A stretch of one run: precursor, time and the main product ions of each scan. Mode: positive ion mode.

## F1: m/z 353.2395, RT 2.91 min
S [15-50%]: 351.2908, 351.1755, 351.1237, 262.1779, 99.0461, 271.9941, 300.9665, 308.0037, 326.1341, 269.0098, 98.0369, 350.1942, 203.0376, 333.1093, 181.0521, 219.0712. VS [50-100%]: 351.2152, 219.1831.

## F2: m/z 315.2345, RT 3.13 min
S [15-50%]: 181.1003, 190.0138, 269.1567, 227.9889, 251.1277, 173.1202, 153.1255, 287.3080, 295.1273, 102.0869. VS [50-100%]: 313.0965, 277.2166, 296.2289, 313.3612, 313.2101, 198.1178, 296.3269, 289.9716.

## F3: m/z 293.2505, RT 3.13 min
M [4-15%]: 273.2120, 140.1038, 101.9723, 159.1166, 214.8835, 255.0780, 275.1303, 142.1221, 205.8570, 244.1115, 145.1205, 270.0617, 161.1345, 162.1324, 173.1202, 172.9474, 74.9045. VS [50-100%]: 160.1328.

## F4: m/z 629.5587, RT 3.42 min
M [4-15%]: 281.2326, 304.2859, 282.2379, 117.9974, 412.9514, 339.0036, 521.9786, 143.0579, 146.0736, 611.4028, 409.1709, 580.1352, 490.8905, 627.3667, 145.0716. S [15-50%]: 327.2692, 144.0611. VS [50-100%]: 326.2662.

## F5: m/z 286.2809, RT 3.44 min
S [15-50%]: 161.9754, 269.2718. VS [50-100%]: 242.2443, 226.2490, 160.9035, 100.9603, 139.0401, 261.1224, 121.0951, 245.0731, 246.2300, 267.1140, 219.0271, 228.8731, 159.1166, 238.0905, 268.1328, 268.2588.

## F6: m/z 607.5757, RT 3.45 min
W [0-4%]: 144.0654, 238.1365, 286.2652, 306.2900, 214.1576, 302.9165, 305.3389, 97.9129, 142.9000, 232.8878, 259.8572, 324.2398, 519.8533. M [4-15%]: 257.2625, 115.9466. S [15-50%]: 305.2881, 256.2619. VS [50-100%]: 304.2841.

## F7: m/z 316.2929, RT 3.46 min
S [15-50%]: 248.8971, 248.7559, 275.1666, 276.1246, 270.1368, 175.0286, 86.0573, 277.1537, 117.8828, 273.1833, 295.1102, 244.2626, 277.2101, 314.1060, 163.9693, 257.1285. VS [50-100%]: 314.2070, 150.0610.

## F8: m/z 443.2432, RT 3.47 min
S [15-50%]: 178.0873, 117.0913, 378.8189, 399.2195, 136.0440, 356.2256, 384.8997, 413.1818, 441.2911, 253.1401, 296.2631, 357.1463, 183.0683, 331.1187, 337.9054, 341.7050, 376.9762. VS [50-100%]: 399.1662.

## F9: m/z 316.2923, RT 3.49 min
VS [50-100%]: 270.2881, 273.1783, 211.2558, 249.1797, 175.0944, 105.0328, 291.0466, 170.0915, 257.1796, 247.1487, 314.1660, 314.2153, 184.9467, 245.2724, 283.1614, 299.2918.

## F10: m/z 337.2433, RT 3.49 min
VS [50-100%]: 246.8766, 186.9245, 136.0507, 135.1150, 232.9060, 303.9250, 163.1474, 335.0841, 245.1011, 292.3175, 164.9235, 295.1854, 201.9703, 335.2272.

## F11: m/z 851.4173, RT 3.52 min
W [0-4%]: 440.1949, 439.2414, 377.6929, 299.2088, 371.7924, 389.0407, 132.9819, 429.2247, 436.8149, 421.1263, 809.0327, 304.8380, 325.3263, 161.0171. S [15-50%]: 438.1961, 439.1963. VS [50-100%]: 437.1921.

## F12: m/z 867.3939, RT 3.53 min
M [4-15%]: 259.8732, 453.2336, 423.2439, 594.9843, 404.7204, 452.0051, 588.2623, 369.3793, 431.7676, 732.4377, 438.2204, 399.9633, 789.0001, 865.1802, 346.8810. S [15-50%]: 454.1693, 455.1689. VS [50-100%]: 453.1660.

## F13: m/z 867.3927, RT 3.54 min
W [0-4%]: 135.0063, 296.9279, 405.3730, 335.9697, 290.0800, 278.8257, 438.9786, 761.7979, 405.9100, 452.2880, 721.4406, 802.8250, 470.8520. M [4-15%]: 437.1925, 456.1690. S [15-50%]: 454.1696, 455.1687. VS [50-100%]: 453.1677.

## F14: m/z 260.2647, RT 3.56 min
S [15-50%]: 217.0879, 236.1173, 203.0348, 207.9403, 203.1028, 95.0886, 119.0869, 102.0929, 124.9458, 127.0945, 172.9683, 227.1095, 218.2444, 218.9298, 181.0494, 174.9443, 199.0739. VS [50-100%]: 242.2475.

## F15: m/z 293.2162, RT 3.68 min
M [4-15%]: 161.1347, 153.1474, 248.8249, 199.9676, 235.1339, 241.0467, 113.0787, 127.1012, 135.0825, 253.0704, 111.0860, 275.2226, 58.9427, 67.8844, 124.1132, 140.1095. S [15-50%]: 273.2156. VS [50-100%]: 160.1322.

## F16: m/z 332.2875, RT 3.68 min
S [15-50%]: 146.0759, 220.9067, 163.2007, 169.0473, 256.9657, 294.3074, 314.2999, 175.1127, 272.1254, 273.1880, 329.1845, 330.2951, 246.1144, 313.1997. VS [50-100%]: 284.2572, 282.9438, 109.1007, 253.2192.

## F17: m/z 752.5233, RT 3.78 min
M [4-15%]: 185.8922, 525.9090, 338.3051, 337.2853, 202.9384, 323.3483, 338.2785, 438.2661, 437.2617, 474.7673, 337.1597, 439.1944, 451.1467, 710.7601, 308.0073. S [15-50%]: 438.1959. VS [50-100%]: 437.1921, 337.2323.

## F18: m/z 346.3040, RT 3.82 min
VS [50-100%]: 271.8631, 212.0577, 189.0880, 339.9201, 238.2533, 290.8092, 89.0471, 163.9617, 260.2680, 343.8897, 137.1323, 239.2432, 307.9062, 309.0139, 141.8318, 301.0944, 344.2661, 329.9361.

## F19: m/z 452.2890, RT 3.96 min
W [0-4%]: 256.9019, 299.3256, 237.2191, 135.0131, 246.9265, 125.0993, 141.1240, 143.1093. M [4-15%]: 313.2600, 323.2336, 310.3441, 216.0600, 280.2603, 434.2763, 299.9041, 310.9297. S [15-50%]: 312.2635. VS [50-100%]: 311.2570.

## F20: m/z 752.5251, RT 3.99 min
W [0-4%]: 347.1438, 237.1578, 504.7936, 549.7203, 470.8560, 547.8699, 324.7018, 324.3255, 135.0039, 339.3440, 421.1422, 490.1452. M [4-15%]: 338.3025, 303.1136, 339.3094, 439.1975. S [15-50%]: 438.1936. VS [50-100%]: 437.1928.

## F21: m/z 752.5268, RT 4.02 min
W [0-4%]: 340.3133, 401.9952, 337.0684, 304.1263. M [4-15%]: 339.3028, 439.1992, 142.9666, 431.1890, 66.0753, 589.9863, 483.9370, 666.8657, 335.9442, 436.7389, 257.7542. S [15-50%]: 438.1988, 338.3042. VS [50-100%]: 437.1925.

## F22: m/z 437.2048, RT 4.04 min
VS [50-100%]: 402.3900, 281.9172, 303.1254, 435.1766, 318.6748, 321.3906, 113.0787, 237.0875, 193.9642, 281.8271, 394.9177, 145.9990, 228.9121, 267.1236, 298.9196, 316.1191, 244.9982, 299.2568.

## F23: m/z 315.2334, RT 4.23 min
S [15-50%]: 78.9511, 125.1305, 256.0513, 257.8596, 143.1760, 296.3282, 156.9680, 85.9872, 148.8594, 304.1644, 111.8739, 94.9781, 214.9182, 248.8909, 251.1434, 313.1300. VS [50-100%]: 296.2953, 106.0888.

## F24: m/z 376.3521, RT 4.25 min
S [15-50%]: 328.3186, 285.2956, 373.2574, 316.1988, 245.7212, 279.7399, 234.2103, 332.0098, 229.9065, 347.1328, 374.6788, 187.0904, 129.0534, 131.0911, 145.0868, 176.1648, 223.1196. VS [50-100%]: 284.2924.

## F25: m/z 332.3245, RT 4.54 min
M [4-15%]: 270.2742, 229.0868, 216.9795, 144.9336, 300.0353, 69.0715, 116.0666, 259.0784, 149.0609, 258.7358, 272.1583, 273.1834, 190.9584, 101.8538, 156.8932. S [15-50%]: 285.3002, 284.2954. VS [50-100%]: 330.3003.

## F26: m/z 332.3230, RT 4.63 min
S [15-50%]: 274.1836, 273.1784, 290.1883, 122.0801, 202.9780, 273.2161, 236.9618, 248.9190, 108.0351, 266.9480, 229.0806, 241.0466, 116.0687, 289.1516, 259.0846, 285.2941. VS [50-100%]: 330.2994, 284.2910.

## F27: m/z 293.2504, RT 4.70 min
M [4-15%]: 209.9682, 245.8619, 118.0018, 236.9346, 253.9989, 107.9815, 158.1194, 184.0712, 214.9144, 221.1155, 140.1046, 185.9277, 274.2172, 191.0906. S [15-50%]: 142.1206, 273.2216, 161.1369. VS [50-100%]: 160.1328.

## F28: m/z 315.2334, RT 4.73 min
S [15-50%]: 271.1255, 145.0247, 232.9912, 186.0715, 254.9415, 257.1478, 313.1619, 287.9797, 228.0071, 170.1046, 204.1877, 119.8787, 169.1510. VS [50-100%]: 313.2066, 296.2908, 283.1951, 135.0064, 299.2606.

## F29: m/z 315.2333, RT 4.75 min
S [15-50%]: 111.0798, 145.9077, 186.9300, 247.0893, 296.3339, 296.2940, 210.1469, 201.8883, 297.2263, 231.8566, 271.9319, 298.8785. VS [50-100%]: 313.2092, 285.3419, 291.9627, 131.0752, 313.3590, 254.1510.

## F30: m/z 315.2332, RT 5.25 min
S [15-50%]: 226.1185, 254.9323. VS [50-100%]: 313.2059, 240.9638, 226.9540, 143.0216, 199.8977, 198.9564, 225.0338, 268.2147, 286.1294, 290.9012, 171.1158, 213.0617, 241.9067, 103.9551, 139.8579, 313.0430.

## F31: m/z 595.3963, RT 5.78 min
VS [50-100%]: 347.1698, 469.2365, 461.6537, 171.0607, 359.3416, 403.8840, 244.2544, 243.1253, 449.2173, 369.8955, 303.1483, 328.3619, 368.9165, 420.1263, 442.8010, 296.9209, 317.0465, 479.8572.

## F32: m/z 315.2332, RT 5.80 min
VS [50-100%]: 275.0610, 144.1012, 171.0070, 209.9593, 263.9043, 295.1409, 211.1401, 296.2973, 313.2057, 283.1614, 243.0433, 272.9827, 123.1177, 275.8832, 296.3316, 114.0540, 278.2550, 249.9125.

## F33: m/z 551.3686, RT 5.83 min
VS [50-100%]: 249.9249, 317.6921, 347.8417, 267.2053, 430.9044, 465.2438, 312.2191, 270.9802, 282.1582, 210.1182, 510.5102, 526.4843, 227.1277, 447.8654, 526.9775, 113.0196, 135.0018, 156.0714.

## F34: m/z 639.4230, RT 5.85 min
VS [50-100%]: 546.9211, 191.1456, 313.1971, 362.9378, 482.9923, 378.0297, 550.0851, 572.2980, 419.2301, 151.0327, 444.2263, 524.3316, 346.8701, 361.2228, 415.2594, 451.1471, 546.8654, 610.1983.

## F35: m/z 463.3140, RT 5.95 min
VS [50-100%]: 337.1627, 161.1058, 188.0473, 447.4996, 291.0948, 436.7439, 425.2487, 442.1912, 307.1775, 215.7566, 330.2656, 460.9541, 243.1214, 378.9863, 384.1943, 232.0237, 372.0233, 443.3174.

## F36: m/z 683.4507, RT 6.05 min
S [15-50%]: 419.2260, 589.8456. VS [50-100%]: 679.4695, 547.4739, 441.2874, 295.1994, 614.3586, 228.1364, 320.8277, 447.8907, 594.8101, 597.3166, 634.1881, 542.1207, 593.9370, 625.2510, 149.1364, 481.1926.

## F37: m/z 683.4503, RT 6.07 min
VS [50-100%]: 650.2621, 145.9703, 636.6807, 282.8705, 616.2833, 549.8799, 599.1121, 635.3510, 679.4774, 388.9272, 408.2105, 534.8396, 609.3828, 315.9709, 500.8238, 533.9013, 680.4891, 156.0745.

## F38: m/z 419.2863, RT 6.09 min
VS [50-100%]: 171.0637, 295.2030, 199.0940, 339.1104, 360.9283, 357.0793, 295.2611, 349.1792, 286.1024, 381.1569, 417.3140, 293.1373, 379.0056, 302.1384, 374.9417, 417.0905, 390.2432, 353.9805.

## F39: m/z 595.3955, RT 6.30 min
VS [50-100%]: 185.1527, 186.0851, 558.3103, 333.0299, 301.1396, 394.7365, 456.8535, 378.8737, 270.9685, 321.0167, 575.4001, 289.0343, 466.8375, 259.1089, 342.8798, 546.9214, 301.2121, 436.7394.

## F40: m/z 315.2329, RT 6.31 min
S [15-50%]: 173.0994, 186.0553, 245.2322, 297.1953, 201.0780, 234.1225, 296.3285, 170.0931. VS [50-100%]: 313.2090, 276.9521, 220.9100, 313.1339, 155.1067, 296.2019, 181.9852.

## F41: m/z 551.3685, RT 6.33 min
VS [50-100%]: 331.0397, 419.7847, 189.8852, 521.5021, 230.1061, 439.2272, 302.7369, 508.0006, 322.3550, 253.0646, 143.0620, 229.9191, 472.5121, 465.2476, 523.9585, 302.1452, 395.2546, 509.9852.

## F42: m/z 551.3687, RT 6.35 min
VS [50-100%]: 549.3579, 155.0745, 479.8365, 395.2942, 498.9914, 200.1003, 315.9110, 483.3207, 437.8837, 486.8747, 244.1617, 465.2410, 269.2061, 277.1741, 440.3394, 174.1035, 367.2988, 474.7811.

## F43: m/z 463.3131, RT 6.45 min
S [15-50%]: 169.0788, 396.8307. VS [50-100%]: 215.0916, 420.1737, 97.9642, 376.7971, 287.0152, 377.1868, 159.8330, 242.8608, 397.2390, 164.0256, 300.0945, 303.3015, 319.8665, 311.2533, 390.0545, 448.4091.

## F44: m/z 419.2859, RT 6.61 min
S [15-50%]: 250.1834, 355.9865, 354.9324, 271.2802, 415.1712, 291.9104, 417.1885, 177.0963, 283.1858, 399.1929, 271.1623. VS [50-100%]: 416.3819, 286.2731, 256.2639, 270.2751, 292.9788, 149.0256, 240.2636.

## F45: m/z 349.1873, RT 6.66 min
S [15-50%]: 101.0224, 109.0988, 292.8149, 218.1684, 278.8926, 320.1191. VS [50-100%]: 160.1344, 322.1910, 274.1120, 157.9769, 183.0686, 158.9337, 139.0708, 188.9405, 283.1586, 191.0907, 79.9959, 98.0233.

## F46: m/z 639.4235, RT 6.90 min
S [15-50%]: 309.2099, 507.7941, 129.9865, 570.1393, 577.6607, 200.9510, 171.0766, 498.8711, 317.0896, 392.1987, 241.9313, 367.9357, 267.8659, 308.9896, 452.9959, 591.2924. VS [50-100%]: 349.1783, 311.2547.

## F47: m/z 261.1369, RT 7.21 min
VS [50-100%]: 178.9676, 131.9653, 179.0289, 132.9913, 206.1543, 211.1550, 175.0658, 170.9467, 188.0664, 96.8567, 259.0765, 253.0425, 259.1100, 146.0570, 199.0238, 200.8750, 175.9435.

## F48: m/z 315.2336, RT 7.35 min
S [15-50%]: 273.1376, 176.8868, 132.0590, 269.0787, 213.9046, 230.8944, 270.7457, 167.1078, 88.8839, 152.1179, 158.9311, 297.2369, 111.9855, 277.0381, 285.9306. VS [50-100%]: 313.2128, 239.2402, 178.0238.

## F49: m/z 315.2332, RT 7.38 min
S [15-50%]: 158.9663, 273.9539, 243.2237, 292.1718, 124.0425, 155.1415, 221.2178, 272.9965, 270.1014. VS [50-100%]: 313.2080, 182.1437, 170.9597, 287.8521, 313.2445, 194.8829, 257.1898, 247.7501, 210.2655.

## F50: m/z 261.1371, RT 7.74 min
VS [50-100%]: 187.0608, 93.9802, 92.8783, 195.0022, 259.0734, 211.0797, 160.9567, 188.0698, 190.8954, 121.0252, 161.8515, 259.1523, 175.0683, 221.1081, 142.0570, 123.0097, 208.7965, 118.9265.

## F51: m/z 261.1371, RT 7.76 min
S [15-50%]: 188.0471, 175.0629, 243.0869, 147.0661, 176.0673, 188.0662, 258.2721. VS [50-100%]: 259.0753, 259.1119, 143.8793, 238.9540, 129.1553, 205.9028.

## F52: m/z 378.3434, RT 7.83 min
VS [50-100%]: 293.1770, 374.1368, 184.9822, 376.3260, 66.9582, 176.0649, 376.1793, 376.2527, 230.2450, 360.8375, 311.1925, 317.0331, 363.3135, 368.8983, 354.1751, 291.7434, 353.1836, 375.1731.

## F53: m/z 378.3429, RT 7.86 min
VS [50-100%]: 147.1172, 299.1926, 311.1906, 294.1788, 184.9879, 293.1869, 365.2698, 188.0803, 244.9213, 319.0490, 293.1559, 317.1576, 329.2002, 107.9673, 339.2135, 355.1649, 376.3198, 135.0001.

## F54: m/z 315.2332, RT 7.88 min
S [15-50%]: 233.0708, 186.8789, 310.1912, 137.1537, 195.1639, 313.1734, 313.3024, 243.1342, 125.0998, 313.3530, 217.8780, 293.1764. VS [50-100%]: 313.2066, 277.2134, 205.0506, 53.0707, 313.3776, 313.2755.

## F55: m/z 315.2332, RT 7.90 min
S [15-50%]: 167.1414, 290.2128, 276.2376, 163.8270, 232.8974, 295.0766, 243.0655, 225.0458, 228.8945, 225.1682, 257.1865, 277.2184, 84.1048, 127.8855, 195.8758, 113.9800. VS [50-100%]: 313.2098, 313.3543.

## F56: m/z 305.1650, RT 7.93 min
VS [50-100%]: 303.1509, 231.0547, 303.1038, 225.2277, 201.1626, 193.8149, 202.8905, 134.9972, 290.1753, 224.2315, 303.2245, 159.0339, 181.9503, 243.2577, 249.1109, 255.8606, 117.0958, 149.0344.

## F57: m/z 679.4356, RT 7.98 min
VS [50-100%]: 472.9141, 525.1976, 272.9469, 332.4092, 406.9373, 677.5546, 647.9101, 496.8866, 664.8383, 189.9618, 404.9049, 677.3976, 537.4795, 546.1166, 158.9612, 425.7736, 640.0588, 665.4078.

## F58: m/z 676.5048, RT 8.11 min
S [15-50%]: 451.2232, 437.1967, 324.2006, 129.9910, 226.9598, 376.9357, 349.2122, 263.1617, 327.9407, 602.0572, 323.1871, 343.2223, 299.1952, 489.2566, 336.9189, 611.8016. VS [50-100%]: 535.4766, 267.1207.

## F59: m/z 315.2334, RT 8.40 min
VS [50-100%]: 313.2134, 285.2984, 309.8330, 296.3045, 101.1003, 269.1961, 281.0297, 192.9489, 259.1074, 293.0769, 298.2290, 312.7467, 313.1690, 194.1335, 203.9774, 293.7312, 146.0593, 313.1198.

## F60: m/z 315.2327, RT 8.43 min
VS [50-100%]: 313.2047, 313.3593, 297.3365, 187.9954, 147.0638, 169.1900, 301.2086, 219.0215, 254.1513, 120.0422, 309.9488, 313.0882, 127.9597, 203.2365.

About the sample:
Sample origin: Pseudomonas
Mass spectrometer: maXis
Preparation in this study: Bacterial cultures extracted with ethyl acetate or methanol; LC-MS on a maXis qTOF.
Study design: Pseudomonas isolates from human cystic fibrosis lungs were cultured and extracted with ethyl acetate or methanol for metabolomics. Controls are solvent or medium blanks. The design compares extraction solvents across isolates.
Extract: ethyl acetate
Title: Pseudomonas Isolates HumanLung CF
Repository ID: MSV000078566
